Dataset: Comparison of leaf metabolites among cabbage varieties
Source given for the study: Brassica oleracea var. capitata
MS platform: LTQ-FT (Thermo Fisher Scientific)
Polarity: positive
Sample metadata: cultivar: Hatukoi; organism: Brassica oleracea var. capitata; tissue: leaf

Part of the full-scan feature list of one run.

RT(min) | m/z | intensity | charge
5.93 | 810.831 | 1.8e4 | -
5.93 | 236.179 | 1.4e4 | -
5.96 | 378.025 | 1.9e4 | -
6.00 | 1217.473 | 1.3e4 | -
6.00 | 812.381 | 1.3e4 | -
6.00 | 1118.653 | 8.3e3 | -
6.10 | 810.457 | 5.1e4 | 2
6.10 | 1102.634 | 2.5e4 | -
6.10 | 819.922 | 1.3e4 | -
6.10 | 1217.523 | 1.3e4 | -
6.10 | 1101.550 | 1.2e4 | -
6.15 | 377.042 | 5.6e4 | -
6.20 | 623.196 | 3.8e4 | -
6.20 | 520.181 | 2.7e4 | -
6.20 | 326.122 | 2.1e4 | -
6.20 | 384.146 | 1.1e4 | -
6.20 | 204.083 | 1.0e4 | -
6.23 | 384.150 | 5.4e4 | -
6.23 | 543.132 | 5.1e4 | -
6.23 | 325.123 | 4.6e4 | -
6.23 | 705.184 | 2.5e4 | -
6.23 | 365.105 | 1.8e4 | -
6.23 | 361.134 | 1.3e4 | -
6.23 | 494.161 | 1.1e4 | -
6.27 | 556.167 | 3.3e4 | -
6.32 | 1139.651 | 3.8e4 | -
6.32 | 147.076 | 3.5e4 | -
6.32 | 361.152 | 2.7e4 | -
6.35 | 476.161 | 2.7e4 | -
6.35 | 494.147 | 2.6e4 | -
6.35 | 441.100 | 1.4e4 | -
6.37 | 360.154 | 4.8e4 | -
6.37 | 381.069 | 4.1e4 | -
6.37 | 494.138 | 2.9e4 | -
6.37 | 618.247 | 2.3e4 | -
6.37 | 236.183 | 2.2e4 | -
6.40 | 157.097 | 5.2e4 | -
6.40 | 618.210 | 4.5e4 | -
6.40 | 1386.497 | 4.2e4 | -
6.40 | 702.234 | 3.8e4 | -
6.40 | 702.253 | 3.5e4 | -
6.40 | 489.186 | 1.9e4 | -
6.43 | 649.218 | 5.5e4 | -
6.43 | 458.173 | 5.1e4 | -
6.43 | 458.181 | 4.8e4 | -
6.43 | 780.288 | 3.9e4 | -
6.43 | 864.318 | 3.5e4 | -
6.43 | 276.122 | 3.3e4 | -
6.43 | 249.206 | 1.8e4 | -
6.43 | 490.193 | 1.7e4 | -
6.43 | 380.022 | 1.2e4 | -
6.45 | 487.165 | 6.2e4 | -
6.45 | 1027.355 | 5.6e4 | -
6.45 | 543.132 | 4.7e4 | -
6.45 | 832.293 | 4.4e4 | -
6.45 | 652.229 | 4.4e4 | -
6.45 | 505.176 | 4.3e4 | -
6.45 | 1174.407 | 3.5e4 | -
6.45 | 684.254 | 3.2e4 | -
6.45 | 432.170 | 3.1e4 | -
6.45 | 265.074 | 2.8e4 | -
6.45 | 685.209 | 2.6e4 | -
6.45 | 523.186 | 2.4e4 | -
6.49 | 383.077 | 2.6e4 | -
6.52 | 1045.386 | 5.3e4 | -
6.52 | 836.270 | 4.0e4 | -
6.52 | 379.038 | 3.5e4 | -
6.52 | 249.206 | 3.0e4 | -
6.52 | 707.221 | 2.6e4 | -
6.52 | 948.304 | 2.4e4 | -
6.52 | 723.181 | 1.9e4 | -
6.52 | 411.124 | 1.5e4 | -
6.55 | 846.309 | 4.7e4 | -
6.55 | 382.082 | 4.3e4 | -
6.55 | 222.097 | 4.0e4 | -
6.55 | 475.176 | 3.3e4 | -
6.55 | 738.151 | 1.4e4 | -
6.58 | 377.041 | 5.6e4 | -
6.58 | 644.143 | 4.4e4 | -
6.58 | 432.171 | 2.8e4 | -
6.58 | 236.184 | 2.8e4 | -
6.61 | 264.074 | 3.0e4 | -
6.61 | 610.274 | 1.4e4 | -
6.61 | 324.207 | 1.3e4 | -
6.61 | 308.000 | 1.1e4 | -
6.64 | 1140.654 | 3.0e4 | -
6.64 | 266.232 | 2.3e4 | -
6.64 | 810.900 | 2.3e4 | -
6.64 | 382.029 | 1.6e4 | -
6.64 | 223.516 | 1.1e4 | -
6.64 | 576.098 | 9.1e3 | -
6.66 | 981.975 | 1.7e4 | -
6.66 | 523.206 | 1.5e4 | -
6.66 | 522.185 | 9.9e3 | -
6.71 | 378.031 | 4.7e4 | -
6.71 | 147.076 | 3.2e4 | -
6.71 | 609.270 | 3.0e4 | -
6.71 | 1120.725 | 1.6e4 | -
6.73 | 1118.721 | 5.1e4 | -
6.73 | 540.612 | 2.7e4 | -
